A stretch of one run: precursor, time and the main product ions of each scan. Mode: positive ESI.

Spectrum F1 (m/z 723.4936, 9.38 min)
95.086 [5.6] 109.101 [3.8] 135.116 [4.3] 148.997 [100.0] 167.008 [6.8] 183.044 [5.8] 239.238 [4.1] 263.235 [6.4]
265.251 [2.7] 337.274 [3.1] 443.254 [8.2] 461.267 [3.0] 467.255 [8.8] 573.488 [5.1] 575.502 [28.0] 576.507 [14.3]
577.510 [4.5] 595.471 [14.0] 596.472 [6.5] 597.485 [59.2] 598.489 [29.4] 599.501 [17.2] 600.507 [4.3] 601.521 [28.1]
602.519 [6.1] 615.493 [4.8] 721.476 [12.9] 723.495 [66.5]

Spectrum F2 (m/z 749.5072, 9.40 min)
148.997 [100.0] 167.008 [11.0] 184.073 [35.0] 263.235 [4.6] 313.270 [5.0] 465.234 [4.4] 467.252 [12.6] 468.263 [5.0]
469.262 [5.8] 574.486 [4.3] 575.506 [42.4] 576.510 [17.5] 577.512 [5.9] 599.500 [14.3] 600.506 [4.2] 601.522 [29.5]
602.525 [17.4] 603.523 [7.3] 620.475 [6.8] 621.479 [18.1] 622.488 [9.6] 623.500 [62.0] 624.507 [19.4] 625.511 [9.2]
745.473 [4.4] 746.482 [25.4] 747.493 [33.0] 749.510 [80.8]

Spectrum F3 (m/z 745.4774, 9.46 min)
97.102 [4.5] 109.103 [5.3] 148.997 [64.5] 149.130 [4.7] 167.008 [7.9] 263.238 [6.2] 265.251 [9.0] 308.293 [8.3]
465.236 [5.1] 467.254 [5.6] 571.472 [14.1] 573.483 [6.0] 575.503 [16.7] 576.504 [7.2] 597.486 [11.1] 598.488 [5.4]
599.500 [7.6] 601.518 [100.0] 602.521 [46.0] 603.524 [11.1] 619.470 [27.1] 620.472 [13.2] 621.480 [11.0] 622.495 [4.5]
623.501 [17.7] 624.506 [6.5] 743.464 [7.2] 745.474 [46.9]

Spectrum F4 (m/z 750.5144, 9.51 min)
109.100 [2.2] 148.997 [45.6] 167.007 [3.3] 184.073 [100.0] 467.249 [4.6] 469.266 [2.8] 575.503 [9.6] 576.503 [3.4]
600.509 [2.6] 601.518 [11.5] 602.520 [6.0] 621.481 [8.5] 622.489 [3.5] 623.499 [24.5] 624.503 [8.0] 625.508 [2.9]
747.489 [10.0] 748.490 [5.0] 750.510 [9.3]

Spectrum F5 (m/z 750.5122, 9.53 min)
148.997 [54.2] 167.007 [6.0] 184.073 [100.0] 263.239 [2.5] 467.248 [5.5] 469.274 [2.6] 575.502 [10.3] 576.505 [5.2]
599.498 [5.1] 601.520 [15.1] 602.515 [4.3] 603.531 [2.2] 621.478 [12.7] 622.485 [4.6] 623.502 [29.7] 624.504 [12.7]
625.508 [2.8] 747.488 [14.9] 748.493 [6.6] 750.512 [17.6]

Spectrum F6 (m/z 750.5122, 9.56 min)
86.097 [2.3] 125.000 [3.2] 148.996 [59.5] 150.001 [3.2] 167.007 [3.9] 184.073 [100.0] 263.233 [2.5] 313.270 [2.3]
467.251 [5.4] 469.264 [3.6] 575.504 [8.4] 576.507 [5.9] 577.514 [2.4] 599.502 [7.8] 601.518 [11.3] 602.526 [6.1]
621.480 [10.5] 622.490 [5.0] 623.501 [42.4] 624.503 [13.7] 625.513 [3.7] 641.507 [3.1] 747.492 [18.1] 748.495 [8.8]
750.511 [20.6]

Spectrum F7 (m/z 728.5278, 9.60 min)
81.072 [3.6] 95.086 [8.7] 107.085 [2.9] 109.101 [3.2] 121.101 [4.6] 123.120 [3.3] 135.115 [4.2] 137.132 [3.2]
148.997 [7.9] 149.132 [3.4] 155.008 [3.4] 183.042 [9.0] 263.235 [5.8] 265.253 [6.1] 337.275 [9.3] 339.288 [8.6]
576.505 [3.1] 577.510 [3.1] 598.487 [5.6] 599.500 [40.3] 600.503 [11.6] 601.518 [100.0] 602.523 [39.7] 603.528 [9.8]
724.607 [7.6] 725.499 [8.1] 725.607 [19.2] 726.608 [4.1]

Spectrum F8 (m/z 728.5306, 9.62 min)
81.073 [2.4] 95.086 [7.4] 109.103 [4.1] 121.103 [4.7] 123.116 [4.4] 135.115 [5.7] 148.997 [8.9] 149.132 [2.7]
151.145 [3.3] 183.042 [7.9] 247.238 [2.7] 263.237 [8.2] 265.252 [8.1] 337.272 [8.7] 338.281 [2.9] 339.287 [10.1]
577.512 [3.5] 598.495 [4.1] 599.498 [31.2] 600.505 [13.1] 601.408 [2.6] 601.519 [100.0] 602.523 [35.3] 603.523 [9.0]
724.604 [4.3] 725.500 [9.3] 725.609 [11.5] 726.504 [2.9]

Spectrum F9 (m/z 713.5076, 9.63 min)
95.084 [3.2] 109.102 [3.1] 121.103 [2.4] 123.118 [3.0] 137.132 [2.5] 183.037 [2.4] 239.238 [5.6] 261.224 [3.3]
263.237 [5.2] 306.278 [5.2] 313.274 [4.4] 337.276 [4.6] 573.490 [7.6] 574.498 [2.3] 575.504 [100.0] 576.507 [25.2]
577.512 [3.9] 587.505 [14.7] 588.506 [5.7] 711.429 [5.7]

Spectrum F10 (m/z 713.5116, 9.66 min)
81.073 [2.3] 109.102 [3.6] 123.116 [4.0] 135.117 [2.7] 184.071 [2.1] 239.236 [3.1] 263.239 [3.9] 306.279 [6.0]
313.273 [3.7] 327.292 [2.6] 337.273 [4.0] 573.486 [6.2] 574.486 [2.9] 575.503 [100.0] 576.505 [26.0] 587.502 [18.7]
588.509 [10.9] 711.430 [5.6]

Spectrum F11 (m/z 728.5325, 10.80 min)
81.071 [2.8] 95.086 [3.4] 109.100 [3.2] 121.101 [3.1] 123.115 [3.8] 135.117 [3.6] 137.131 [2.2] 148.997 [5.1]
149.132 [3.2] 155.011 [2.0] 183.040 [8.2] 263.236 [6.8] 264.237 [2.2] 265.252 [6.9] 337.273 [7.2] 339.289 [7.9]
599.502 [18.3] 600.506 [6.4] 601.519 [100.0] 602.522 [36.8] 603.526 [7.8] 725.500 [5.9]

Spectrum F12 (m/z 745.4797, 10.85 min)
148.997 [100.0] 167.009 [8.5] 183.042 [6.4] 239.234 [6.5] 263.233 [6.2] 313.273 [8.4] 337.271 [6.4] 465.237 [5.4]
467.252 [11.1] 469.277 [5.2] 573.488 [24.8] 574.495 [8.2] 575.505 [68.4] 576.505 [25.4] 597.494 [6.6] 599.503 [11.7]
601.520 [51.5] 602.524 [10.0] 619.467 [18.4] 620.469 [10.0] 621.489 [22.1] 622.489 [6.0] 623.501 [58.3] 624.508 [16.9]
742.587 [10.4] 743.471 [6.4] 743.588 [8.5] 745.477 [38.1]

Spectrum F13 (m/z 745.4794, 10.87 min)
95.088 [5.2] 109.102 [6.9] 148.997 [100.0] 149.133 [4.9] 167.009 [9.3] 183.042 [5.4] 313.272 [9.8] 337.272 [6.8]
465.238 [5.6] 467.255 [12.9] 573.488 [22.4] 574.492 [11.6] 575.504 [53.4] 576.509 [21.9] 597.481 [6.7] 599.503 [7.6]
601.518 [46.4] 602.522 [14.9] 619.470 [15.9] 620.471 [9.0] 621.485 [18.0] 622.491 [5.4] 623.500 [51.5] 624.504 [10.5]
742.585 [7.7] 743.466 [7.0] 743.599 [14.6] 745.477 [31.4]

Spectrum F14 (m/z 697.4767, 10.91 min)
81.071 [2.2] 95.086 [3.3] 109.102 [3.0] 123.117 [2.7] 135.118 [2.1] 155.009 [2.3] 183.040 [8.2] 239.235 [6.9]
245.225 [2.1] 261.221 [3.5] 263.235 [6.1] 298.276 [2.4] 313.274 [11.0] 337.274 [4.7] 571.472 [5.6] 572.470 [2.3]
573.488 [22.6] 574.493 [8.1] 575.503 [100.0] 576.507 [19.5] 676.662 [3.7] 677.668 [2.4]

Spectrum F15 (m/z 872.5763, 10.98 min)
87.046 [1.9] 99.082 [1.6] 157.121 [2.7] 175.134 [1.5] 177.120 [1.5] 200.126 [2.0] 229.146 [2.0] 337.161 [1.4]
417.247 [2.9] 475.289 [2.6] 533.254 [1.9] 533.329 [3.7] 591.366 [3.5] 593.267 [5.1] 594.280 [1.6] 601.531 [1.8]
649.417 [1.8] 650.405 [2.4] 707.452 [1.7] 765.496 [3.1] 823.549 [2.2] 849.570 [1.8] 850.079 [1.7] 869.569 [1.8]
870.097 [2.4] 870.607 [2.6] 872.575 [100.0]

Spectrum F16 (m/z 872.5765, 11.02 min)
157.122 [2.8] 337.174 [2.4] 417.244 [2.5] 475.282 [3.0] 533.340 [3.1] 591.369 [4.3] 593.276 [4.9] 594.286 [2.6]
603.540 [2.4] 649.419 [4.0] 765.492 [4.4] 849.578 [2.3] 869.553 [4.0] 870.555 [2.7] 872.575 [100.0]

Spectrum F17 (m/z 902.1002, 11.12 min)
99.081 [1.9] 117.090 [1.8] 157.121 [2.2] 417.244 [2.7] 475.269 [1.7] 476.298 [2.8] 533.329 [4.3] 561.253 [2.2]
581.278 [6.8] 591.358 [2.3] 607.258 [2.2] 621.268 [6.1] 622.275 [2.2] 623.280 [5.6] 624.257 [4.8] 625.267 [10.9]
626.271 [2.7] 627.264 [2.1] 649.412 [3.2] 707.453 [3.1] 708.463 [2.0] 765.501 [1.9] 823.529 [2.5] 879.104 [2.6]
899.117 [2.0] 899.575 [6.3] 900.565 [4.4] 902.097 [100.0]

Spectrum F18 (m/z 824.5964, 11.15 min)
101.071 [4.2] 123.092 [13.5] 123.116 [5.2] 124.087 [97.4] 125.079 [23.8] 175.152 [4.1] 183.040 [5.5] 263.236 [7.2]
313.276 [6.8] 573.489 [12.7] 574.484 [5.3] 575.502 [100.0] 576.506 [32.1] 577.515 [10.7]

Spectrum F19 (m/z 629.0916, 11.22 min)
563.375 [7.7] 629.095 [100.0]

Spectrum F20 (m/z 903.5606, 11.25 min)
503.245 [9.7] 504.249 [3.0] 521.254 [5.3] 537.247 [11.9] 538.257 [27.7] 539.260 [8.8] 565.244 [27.9] 566.248 [11.6]
567.250 [2.4] 581.277 [9.0] 582.275 [4.2] 606.248 [3.0] 607.255 [11.3] 608.261 [4.1] 624.258 [8.1] 625.265 [80.9]
626.268 [30.3] 627.272 [7.8] 799.550 [2.2] 885.553 [19.6] 886.554 [12.4] 887.561 [3.8] 901.600 [4.8] 903.563 [100.0]

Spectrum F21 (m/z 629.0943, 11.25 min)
627.527 [5.1] 629.091 [100.0]

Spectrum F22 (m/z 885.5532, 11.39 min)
515.242 [2.2] 531.242 [8.4] 532.243 [2.9] 547.233 [5.1] 548.242 [8.2] 549.247 [7.0] 550.249 [2.7] 559.234 [7.2]
575.271 [2.0] 590.248 [2.4] 591.180 [3.2] 591.258 [100.0] 592.262 [42.7] 593.264 [7.0] 606.257 [2.3] 607.253 [16.4]
608.264 [20.0] 609.270 [56.8] 610.280 [17.7] 869.555 [14.2] 870.553 [6.8] 871.565 [2.3] 885.548 [54.0]

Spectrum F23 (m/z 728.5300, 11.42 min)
93.070 [2.0] 95.087 [3.0] 109.103 [3.3] 121.100 [3.5] 123.117 [3.5] 135.116 [2.5] 147.118 [4.3] 148.997 [8.1]
155.007 [2.4] 161.133 [3.3] 183.042 [11.4] 201.054 [3.5] 261.219 [5.8] 263.237 [4.5] 265.249 [4.4] 317.247 [2.3]
335.255 [2.7] 337.274 [5.0] 339.292 [3.4] 341.306 [6.7] 577.512 [4.4] 599.499 [36.4] 600.505 [14.1] 601.518 [100.0]
602.523 [37.4] 603.528 [8.5] 725.502 [11.4] 726.495 [3.2]

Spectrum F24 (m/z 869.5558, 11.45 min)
532.238 [0.8] 591.262 [35.9] 592.265 [16.2] 593.269 [5.0] 594.270 [0.9] 869.557 [100.0]

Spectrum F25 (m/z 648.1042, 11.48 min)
438.294 [3.2] 648.106 [100.0]

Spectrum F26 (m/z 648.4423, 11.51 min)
389.247 [3.9] 554.370 [2.7] 648.441 [100.0]

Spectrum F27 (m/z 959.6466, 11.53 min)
475.293 [4.0] 505.332 [3.6] 591.377 [2.6] 621.423 [2.4] 881.582 [3.1] 957.185 [2.6] 957.644 [4.9] 959.640 [100.0]

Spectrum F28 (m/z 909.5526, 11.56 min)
537.226 [14.0] 538.236 [5.7] 555.235 [19.2] 556.239 [5.1] 571.234 [2.4] 572.246 [2.1] 581.218 [12.9] 582.219 [4.4]
587.263 [9.9] 588.265 [3.4] 591.266 [2.2] 613.239 [17.1] 614.240 [5.6] 631.172 [3.3] 631.253 [100.0] 632.253 [36.0]
633.258 [6.3] 909.549 [95.4]

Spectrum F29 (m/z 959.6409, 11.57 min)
957.660 [4.3] 959.639 [100.0]

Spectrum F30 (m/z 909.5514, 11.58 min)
537.228 [14.8] 538.231 [6.8] 555.237 [14.3] 556.236 [7.7] 557.220 [2.4] 572.238 [2.4] 581.217 [8.4] 582.216 [4.8]
587.264 [10.3] 588.260 [3.7] 613.243 [15.5] 614.243 [4.8] 615.250 [3.2] 631.252 [100.0] 632.256 [42.5] 633.262 [9.0]
909.551 [92.9]

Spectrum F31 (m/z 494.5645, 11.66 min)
491.305 [3.2] 494.565 [100.0]

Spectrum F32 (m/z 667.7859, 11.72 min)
665.522 [10.0] 667.787 [100.0]

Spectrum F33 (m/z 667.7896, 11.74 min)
409.275 [2.1] 437.289 [2.1] 447.295 [2.3] 467.308 [2.4] 496.327 [2.9] 651.763 [3.4] 665.433 [2.2] 665.534 [4.6]
667.789 [100.0]

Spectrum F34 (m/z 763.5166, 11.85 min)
98.071 [2.5] 101.071 [100.0] 102.075 [2.6] 184.072 [10.6] 185.076 [2.2] 575.505 [10.8] 576.509 [4.7] 637.422 [2.5]

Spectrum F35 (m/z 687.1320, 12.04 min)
685.435 [6.1] 687.134 [100.0]

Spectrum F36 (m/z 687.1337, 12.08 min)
409.268 [2.5] 429.279 [2.6] 438.295 [3.0] 467.307 [2.6] 685.438 [4.3] 685.490 [2.6] 687.133 [100.0]

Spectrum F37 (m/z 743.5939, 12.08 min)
135.114 [2.6] 148.997 [27.5] 170.979 [3.8] 183.042 [3.4] 323.192 [3.8] 333.203 [15.8] 334.211 [6.0] 335.220 [40.2]
336.222 [10.0] 337.210 [2.2] 443.248 [5.0] 465.236 [5.0] 467.249 [8.4] 489.232 [4.2] 573.489 [6.8] 574.502 [3.1]
575.491 [5.6] 599.503 [9.8] 601.522 [11.1] 619.466 [2.9] 621.482 [16.7] 622.492 [4.7] 623.505 [5.5] 740.568 [3.5]
741.445 [2.7] 741.578 [23.2] 743.595 [100.0]

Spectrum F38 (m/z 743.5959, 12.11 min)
148.997 [24.9] 167.009 [2.2] 170.979 [1.8] 301.206 [1.5] 323.198 [2.2] 333.204 [13.7] 334.208 [3.2] 335.160 [2.1]
335.219 [43.7] 336.218 [6.6] 337.273 [2.0] 443.254 [1.8] 465.237 [5.7] 467.252 [4.0] 468.256 [1.5] 573.485 [4.6]
574.493 [3.5] 575.501 [1.6] 599.505 [4.8] 600.510 [1.5] 601.522 [7.1] 602.518 [2.3] 619.474 [2.1] 621.486 [13.2]
622.488 [3.5] 623.499 [8.3] 741.577 [21.7] 743.594 [100.0]

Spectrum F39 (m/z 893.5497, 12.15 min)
539.240 [100.0] 540.246 [38.1] 541.247 [5.5] 549.256 [3.0] 583.225 [3.4] 610.270 [7.4] 611.287 [3.4] 612.276 [2.3]
614.252 [4.2] 615.258 [37.1] 616.261 [10.9] 889.566 [4.5] 890.552 [2.3] 893.553 [48.9]

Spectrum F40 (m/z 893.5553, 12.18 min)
538.233 [3.2] 539.242 [100.0] 540.245 [37.4] 541.249 [8.1] 583.233 [4.5] 614.252 [3.6] 615.256 [25.3] 616.264 [11.1]
617.263 [2.4] 893.554 [38.6]

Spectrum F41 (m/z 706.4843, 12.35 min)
690.470 [3.4] 706.481 [100.0]

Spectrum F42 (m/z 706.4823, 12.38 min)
458.303 [2.5] 552.340 [2.5] 706.483 [100.0]

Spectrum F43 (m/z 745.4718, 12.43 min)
148.997 [100.0] 167.009 [11.5] 170.977 [7.3] 189.091 [14.2] 301.212 [5.1] 323.194 [6.0] 335.219 [3.3] 465.238 [19.3]
466.239 [6.1] 467.249 [10.3] 487.224 [6.8] 573.483 [5.1] 575.497 [5.5] 599.503 [17.9] 600.507 [8.3] 601.519 [33.4]
602.520 [8.9] 619.465 [7.1] 621.483 [35.2] 622.489 [14.8] 623.502 [46.6] 624.498 [14.5] 639.505 [3.4] 641.514 [3.5]
742.579 [5.4] 743.459 [80.2] 743.593 [13.3] 745.474 [60.5]

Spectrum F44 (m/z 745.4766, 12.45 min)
148.997 [100.0] 167.007 [8.2] 170.979 [5.4] 189.090 [10.2] 261.225 [3.5] 301.211 [7.9] 323.195 [4.6] 333.205 [6.6]
443.254 [4.7] 465.235 [18.6] 467.251 [6.2] 471.289 [6.4] 487.222 [3.9] 489.240 [6.0] 573.496 [3.9] 575.501 [3.5]
599.502 [18.3] 600.504 [8.1] 601.521 [28.4] 602.526 [8.7] 621.485 [39.6] 622.486 [16.1] 623.500 [52.3] 624.508 [13.6]
742.584 [4.9] 743.459 [69.5] 743.596 [11.6] 745.474 [49.3]

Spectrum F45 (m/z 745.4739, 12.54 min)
148.998 [100.0] 167.007 [9.1] 170.980 [5.1] 301.209 [4.9] 323.193 [4.8] 337.234 [4.6] 443.254 [6.0] 465.239 [19.0]
466.236 [3.8] 467.253 [10.2] 469.271 [4.8] 487.224 [6.5] 573.490 [5.9] 575.504 [4.3] 599.505 [18.3] 600.511 [7.4]
601.520 [27.1] 602.522 [6.0] 619.468 [4.2] 621.487 [38.7] 622.491 [18.3] 623.501 [46.1] 624.503 [11.3] 641.512 [4.0]
742.577 [8.8] 743.459 [75.8] 743.587 [12.4] 745.476 [61.4]

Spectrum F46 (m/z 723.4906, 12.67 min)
148.962 [2.9] 148.997 [100.0] 149.999 [3.0] 151.002 [2.1] 167.007 [5.0] 239.237 [2.6] 443.252 [5.4] 461.259 [2.4]
465.239 [8.8] 466.241 [2.3] 467.251 [5.3] 573.489 [18.3] 574.488 [5.9] 575.507 [18.4] 576.504 [6.3] 595.468 [40.8]
596.472 [18.5] 597.483 [31.3] 598.489 [16.1] 599.494 [5.5] 601.528 [2.4] 613.480 [2.9] 721.477 [49.7] 723.491 [46.2]

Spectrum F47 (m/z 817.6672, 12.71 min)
561.427 [67.0] 562.429 [16.5] 814.534 [21.7] 815.033 [21.4] 815.539 [8.6] 815.663 [4.9] 816.050 [5.4] 817.666 [100.0]

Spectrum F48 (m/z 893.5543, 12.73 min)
538.241 [2.7] 539.241 [100.0] 540.243 [36.4] 541.249 [4.7] 542.256 [2.9] 583.231 [3.0] 584.236 [3.8] 614.243 [2.8]
615.258 [59.7] 616.258 [18.1] 617.256 [4.5] 893.553 [84.7]

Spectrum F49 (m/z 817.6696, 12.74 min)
559.417 [3.1] 561.428 [75.6] 562.431 [29.0] 563.443 [2.9] 573.506 [2.7] 814.536 [23.3] 815.033 [16.3] 815.535 [12.1]
816.038 [6.7] 817.666 [100.0]

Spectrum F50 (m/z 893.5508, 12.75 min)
148.996 [2.5] 539.242 [100.0] 540.245 [40.0] 541.247 [7.4] 571.250 [3.2] 583.232 [5.4] 584.235 [4.2] 615.257 [54.8]
616.205 [2.8] 616.262 [23.2] 617.259 [4.6] 893.554 [77.9]

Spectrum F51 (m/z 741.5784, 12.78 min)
148.997 [15.4] 167.005 [2.0] 301.212 [4.1] 333.202 [54.9] 334.207 [12.2] 335.212 [2.4] 443.250 [4.6] 465.231 [4.3]
466.251 [1.8] 590.523 [5.4] 599.502 [3.6] 600.505 [1.7] 601.525 [2.6] 612.506 [8.6] 613.506 [1.8] 621.490 [3.2]
738.509 [12.5] 739.518 [2.8] 741.578 [100.0]

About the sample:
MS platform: maXis
Run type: blank
Method: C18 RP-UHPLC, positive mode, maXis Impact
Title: GFOP - Food - Plate12 fruit vegetable
Repository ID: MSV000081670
